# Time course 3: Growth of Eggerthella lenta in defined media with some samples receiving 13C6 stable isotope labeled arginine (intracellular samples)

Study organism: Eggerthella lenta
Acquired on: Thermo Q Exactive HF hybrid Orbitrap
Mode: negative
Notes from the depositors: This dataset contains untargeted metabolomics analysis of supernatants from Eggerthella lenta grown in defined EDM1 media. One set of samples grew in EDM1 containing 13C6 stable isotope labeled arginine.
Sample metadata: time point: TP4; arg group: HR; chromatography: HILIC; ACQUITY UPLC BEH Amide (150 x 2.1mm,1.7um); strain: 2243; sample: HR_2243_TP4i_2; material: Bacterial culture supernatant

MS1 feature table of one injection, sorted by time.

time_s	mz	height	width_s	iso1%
169	221.026	2.5e4	14	-
169	220.030	2.5e4	12	-
169	161.007	2.1e4	14	-
169	247.029	2.1e4	12	-
169	60.014	2.0e4	20	-
169	164.984	1.5e4	19	-
169	277.184	1.4e4	24	-
169	190.939	1.4e4	35	-
169	222.026	1.4e4	12	-
169	140.986	5.0e4	11	-
169	248.025	4.8e4	13	-
169	107.013	3.6e4	25	-
169	202.998	3.5e4	32	-
169	174.060	3.0e4	18	-
169	202.019	1.6e4	11	-
170	159.009	5.8e4	17	-
170	131.019	1.7e4	15	-
170	157.016	1.6e4	8	-
170	150.002	1.5e4	25	-
171	203.021	7.6e4	17	-
171	158.012	4.2e4	18	-
171	196.008	4.2e4	20	-
171	247.005	3.2e4	20	-
171	238.913	2.6e4	24	-
171	131.014	1.9e4	12	-
171	174.024	1.8e4	11	-
171	130.017	1.7e4	17	-
171	133.992	1.6e4	11	-
171	175.021	1.5e4	14	-
171	209.834	1.5e4	22	-
172	138.988	4.4e4	31	-
172	178.018	4.0e4	20	-
172	219.010	2.2e4	20	-
172	203.016	1.8e4	14	-
172	136.014	1.4e4	9	-
173	88.009	8.7e4	16	-
173	179.015	4.6e4	20	-
173	152.001	2.1e4	29	-
173	146.971	1.8e4	12	-
174	246.009	2.2e4	15	-
175	205.840	4.1e4	38	-
175	176.023	3.0e4	13	-
175	263.853	2.8e4	38	31
175	146.941	2.0e4	11	-
175	192.933	1.6e4	33	-
175	355.850	1.5e4	20	-
175	118.927	1.4e4	36	-
175	68.996	2.2e5	22	-
175	111.020	1.6e5	132	-
175	118.051	1.4e5	70	-
175	134.014	1.0e5	20	-
175	129.056	9.4e4	54	-
175	113.007	4.2e4	34	-
175	149.028	2.6e4	17	-
175	201.983	2.3e4	42	-
175	103.025	2.3e4	20	-
175	178.051	1.6e4	66	-
176	146.971	1.9e4	19	-
176	142.929	1.7e4	14	-
177	84.009	3.4e4	31	-
177	112.965	2.8e4	2	-
177	151.020	1.5e4	24	-
178	100.934	2.1e5	22	-
178	106.017	1.8e4	26	-
179	90.987	5.2e4	8	-
179	212.017	2.2e4	4	-
181	115.040	5.3e4	17	-
181	207.837	3.7e4	43	-
181	91.000	2.7e4	5	-
181	134.895	2.7e4	50	-
181	136.991	1.8e4	9	-
181	260.916	1.5e4	29	-
182	191.058	3.0e4	8	-
185	190.925	3.2e4	6	-
185	112.965	2.9e4	5	-
185	212.063	1.5e4	19	-
190	90.988	5.2e4	12	-
190	61.980	5.1e4	14	-
190	112.963	3.3e4	11	-
190	212.020	2.4e4	25	-
190	200.075	2.1e4	7	-
192	146.942	1.4e4	18	-
193	100.934	2.2e5	11	-
193	140.986	5.4e4	29	-
193	309.860	1.5e4	69	-
194	134.014	4.9e4	8	-
194	214.824	1.7e4	21	-
195	335.891	2.7e4	56	-
195	403.832	1.4e4	35	-
196	91.020	5.1e4	23	-
197	100.934	2.0e5	9	-
197	133.012	5.0e4	6	-
197	91.000	2.0e4	3	-
197	214.938	1.8e4	62	-
198	231.870	1.6e4	51	-
199	68.996	2.2e5	8	-
199	218.104	1.8e4	6	-
200	163.897	3.6e4	58	-
200	113.008	3.4e4	24	-
200	198.062	3.0e4	7	-
200	168.067	1.8e4	23	-
200	190.878	1.6e4	6	-
201	171.043	1.1e5	7	6
201	212.132	2.3e4	31	-
201	233.983	2.2e4	7	-
201	143.035	1.8e4	14	-
201	161.063	1.8e4	5	-
201	231.997	1.7e4	13	-
201	187.907	1.5e4	31	-
202	205.054	1.5e4	12	-
203	249.059	2.4e4	6	-
203	214.821	1.8e4	22	-
203	231.866	1.6e4	78	-
203	102.957	1.6e4	23	-
205	251.029	2.7e4	6	-
206	133.051	5.1e4	8	-
206	234.934	3.4e4	8	-
206	282.966	3.2e4	6	-
206	200.031	2.9e4	7	-
206	205.023	2.0e4	5	-
206	138.033	1.7e4	5	-
206	183.041	1.4e4	6	-
207	100.934	2.1e5	16	-
207	140.986	5.3e4	8	-
208	172.868	2.3e4	49	-
209	91.020	4.6e4	17	-
209	113.009	2.9e4	18	-
209	137.039	2.1e4	7	-
209	214.940	1.6e4	9	-
209	146.972	1.5e4	6	-
209	137.007	1.5e4	5	-
209	61.980	4.5e4	3	-
209	61.998	4.0e4	7	-
209	212.134	2.0e4	9	-
209	91.007	1.9e4	5	-
209	194.906	1.6e4	23	-
209	146.907	1.4e4	31	-
212	112.964	3.3e4	7	-
212	135.011	1.0e5	5	-
213	177.903	1.7e4	39	-
216	100.934	2.2e5	4	-
216	229.901	1.5e4	42	-
216	146.941	1.4e4	23	-
217	135.011	9.1e4	29	-
217	219.846	4.4e4	62	-
217	325.862	3.1e4	18	-
217	112.990	2.7e4	12	-
217	169.051	2.2e4	16	-
218	119.947	2.9e4	80	-
218	190.979	1.6e4	26	-
218	117.919	1.6e4	39	-
218	190.883	1.5e4	5	-
218	214.940	1.4e4	5	-
219	146.971	1.5e4	14	-
221	315.834	6.5e4	56	-
221	212.017	2.1e4	14	-
221	153.982	1.7e4	5	-
221	181.051	1.6e4	25	-
221	187.813	1.5e4	35	-
221	101.981	1.4e4	47	-
222	124.955	2.5e4	12	-
224	128.010	3.3e4	6	-
224	284.932	1.7e4	9	-
224	199.942	1.6e4	7	-
224	116.996	5.0e4	3	-
224	119.024	2.8e4	10	-
224	253.827	2.1e4	35	-
225	117.014	2.4e4	5	-
225	235.920	1.7e4	6	-
226	99.009	7.2e4	11	-
226	140.986	5.5e4	16	-
226	257.948	3.4e4	9	-
226	89.041	3.3e4	5	-
226	241.885	3.2e4	9	-
226	113.009	2.9e4	5	-
226	208.912	2.3e4	7	-
226	288.966	1.6e4	6	-
226	124.984	1.5e4	24	-
226	245.948	1.4e4	7	-
227	73.030	1.2e5	8	-
227	216.944	1.0e5	9	-
227	161.026	4.3e4	26	-
227	61.998	4.0e4	4	-
227	279.858	2.6e4	7	-
227	260.970	2.6e4	8	-
227	284.838	2.5e4	63	-
227	185.007	2.2e4	8	-
227	256.822	2.2e4	32	-
227	174.097	2.1e4	8	-
227	212.134	2.0e4	5	-
227	298.931	1.8e4	7	-
227	172.954	1.5e4	11	-
227	143.035	1.0e5	13	-
227	206.915	6.9e4	9	-
227	233.936	6.6e4	10	-
227	201.997	6.2e4	9	-
227	277.861	2.5e4	9	-
227	99.045	2.5e4	14	-
227	190.859	2.1e4	66	-
227	269.911	2.1e4	8	-
227	296.930	2.1e4	9	-
227	243.881	1.8e4	10	-
227	207.089	1.5e4	11	-
227	174.978	1.4e4	9	-
227	173.093	1.4e4	10	-
227	212.063	1.4e4	8	-
228	176.039	4.3e4	13	-
228	89.009	3.5e4	7	-
228	167.837	1.9e4	37	-
229	229.033	1.5e4	10	-
230	89.021	1.6e4	9	-
230	89.040	4.7e4	7	-
230	212.131	2.0e4	4	-
231	91.029	2.0e4	32	-
232	177.042	1.6e4	13	-
233	188.862	3.4e4	118	-
233	221.843	3.2e4	20	-
233	146.983	1.9e4	17	-
233	232.976	1.9e4	18	-
233	231.870	1.6e4	17	-
233	234.955	1.6e4	23	-
234	317.831	4.3e4	42	-
234	144.959	3.8e4	10	-
234	201.958	2.4e4	24	-
234	169.834	1.8e4	38	-
235	190.950	2.3e4	19	-
235	273.901	2.0e4	22	-
235	354.032	1.9e4	19	-
236	199.805	4.6e4	44	-
236	215.886	3.1e4	23	-
236	146.907	1.4e4	17	-
236	157.931	1.4e4	19	-
236	185.013	5.6e4	12	-
236	213.889	5.1e4	21	-
236	61.997	4.2e4	8	-
236	251.945	1.7e4	16	-
236	187.909	1.5e4	33	-
237	162.839	2.1e5	113	4
237	197.808	9.1e4	65	-
237	195.811	7.4e4	59	-
237	178.920	6.2e4	20	-
237	172.947	2.7e4	22	-
237	268.935	2.7e4	20	-
237	233.947	2.0e4	24	-
237	212.133	2.0e4	13	-
237	169.953	1.5e4	25	-
237	246.928	1.4e4	23	-
238	188.949	1.5e5	22	-
238	115.021	1.3e5	16	-
238	259.816	9.2e4	48	-
238	157.012	6.0e4	21	-
238	174.002	5.6e4	20	-
238	229.953	4.5e4	23	-
238	243.968	4.0e4	20	-
238	114.024	3.3e4	22	-
238	325.185	3.2e4	19	-
238	125.873	2.9e4	18	-
238	187.042	2.6e4	17	-
238	299.866	2.6e4	41	-
238	180.918	2.1e4	19	-
238	256.937	2.0e4	23	-
238	214.824	1.6e4	26	-
239	160.842	2.2e5	77	-
239	89.009	5.2e4	22	-
239	282.841	4.2e4	57	-
239	144.959	3.6e4	14	-
239	297.869	2.9e4	47	-
239	241.916	2.7e4	21	-
239	263.890	2.5e4	41	-
239	258.819	2.3e4	32	-
239	265.148	2.1e4	30	-
239	207.940	1.6e4	22	-
239	190.882	1.6e4	15	-
239	357.881	1.6e4	34	-
239	334.880	1.5e4	19	-
239	89.010	3.9e4	12	-
239	261.893	3.6e4	53	-
239	89.021	2.1e4	4	-
239	339.200	1.6e4	15	-
240	205.940	4.3e4	22	-
240	112.981	2.1e4	5	-
240	270.936	2.0e4	20	-
240	229.874	1.8e4	16	-
240	201.038	1.7e4	17	-
240	300.920	1.5e4	19	-
240	140.035	1.4e4	14	-
241	197.963	4.7e4	16	-
241	89.027	4.2e4	5	-
241	311.169	2.6e4	22	-
241	89.028	1.9e4	5	-
241	101.024	1.5e4	22	-
241	217.878	1.4e4	20	-
242	221.903	2.8e4	119	-
242	91.007	2.0e4	17	-
242	283.930	1.4e4	22	-
242	265.878	6.1e4	15	-
242	91.020	5.0e4	5	-
242	447.135	3.2e4	15	-
242	238.858	1.9e4	14	-
242	175.981	1.7e4	14	-
242	114.990	1.7e4	13	-
242	231.997	1.6e4	36	-
243	118.051	1.2e5	23	-
243	89.039	4.4e4	17	-
243	145.051	3.1e4	38	-
243	113.926	2.6e4	96	-
244	299.919	9.3e4	19	-
244	160.044	4.1e4	39	-
244	333.839	1.8e4	11	-
244	214.897	1.6e4	16	-
244	190.978	1.6e4	6	-
244	240.856	1.4e4	12	-
245	78.919	2.0e5	2	-
245	178.815	2.0e5	5	-
245	176.817	1.1e5	5	-
245	180.813	9.2e4	5	-
245	61.997	3.3e4	17	-
245	182.811	1.5e4	3	-
246	112.963	4.2e4	19	-
246	266.780	1.5e4	4	-
247	210.784	2.1e4	5	-
247	343.817	1.9e4	14	-
247	259.732	1.8e4	5	-
248	299.772	1.8e5	10	-
248	241.758	1.2e5	7	-
248	243.755	6.9e4	8	-
248	239.761	5.4e4	7	-
248	257.734	2.9e4	6	-
248	383.788	2.9e4	13	-
248	100.961	2.8e4	28	-
248	309.827	2.4e4	16	-
248	245.753	2.3e4	5	-
248	268.777	2.0e4	6	-
248	284.806	1.4e4	14	-
248	118.051	1.4e5	24	-
248	165.895	6.9e4	13	-
248	309.801	4.4e4	12	-
248	359.783	2.9e4	13	-
248	389.764	2.6e4	11	-
248	222.870	1.8e4	11	-
249	361.781	4.0e4	15	-
249	403.733	3.3e4	10	-
249	194.082	1.8e4	32	-
249	261.834	1.7e4	10	-
250	283.710	1.3e5	11	-
250	289.703	1.1e5	10	-
250	349.714	8.7e4	10	-
250	303.681	8.5e4	10	-
250	163.897	8.1e4	13	-
250	257.839	5.4e4	9	-
250	251.787	4.2e4	13	-
250	209.845	3.4e4	10	-
250	112.964	3.2e4	7	-
250	207.847	3.2e4	10	-
250	224.868	2.9e4	11	-
250	314.725	2.6e4	7	-
250	180.842	2.4e4	8	-
250	385.787	2.2e4	11	-
250	253.784	2.2e4	11	-
250	277.185	2.1e4	14	-
250	341.726	1.9e4	8	-
250	164.093	1.9e4	5	-
250	143.913	1.8e4	12	-
250	291.200	1.8e4	15	-
250	326.758	1.7e4	8	-
250	164.035	1.4e4	8	-
251	254.734	1.2e5	11	-
251	224.849	9.3e4	11	-
251	249.789	3.5e4	11	-
251	383.713	3.0e4	6	-
251	299.685	2.6e4	10	-
251	141.915	1.8e4	13	-
251	372.738	1.8e4	11	-
251	277.672	1.6e4	10	-
251	385.676	1.5e4	6	-
251	259.837	5.8e4	10	-
251	90.988	5.4e4	10	-
251	78.906	4.5e4	7	-
251	146.906	4.3e4	14	-
251	68.014	3.5e4	166	-
251	175.872	1.7e4	6	-
251	170.929	1.7e4	8	-
251	168.931	1.6e4	8	-
251	221.863	1.6e4	10	-
251	118.030	1.4e4	13	-
252	150.079	1.6e5	5	-
252	106.070	1.5e5	5	-
252	267.851	1.1e5	10	-
252	126.922	1.1e5	9	-
252	303.786	1.1e5	8	-
252	124.924	1.1e5	9	-
252	226.761	9.7e4	15	-
252	180.827	6.1e4	8	-
252	205.901	6.0e4	7	-
252	305.784	5.0e4	8	-
252	149.075	4.9e4	5	-
252	346.719	4.5e4	10	-
252	231.765	4.0e4	11	-
252	356.677	3.9e4	7	-
252	207.899	3.5e4	9	-
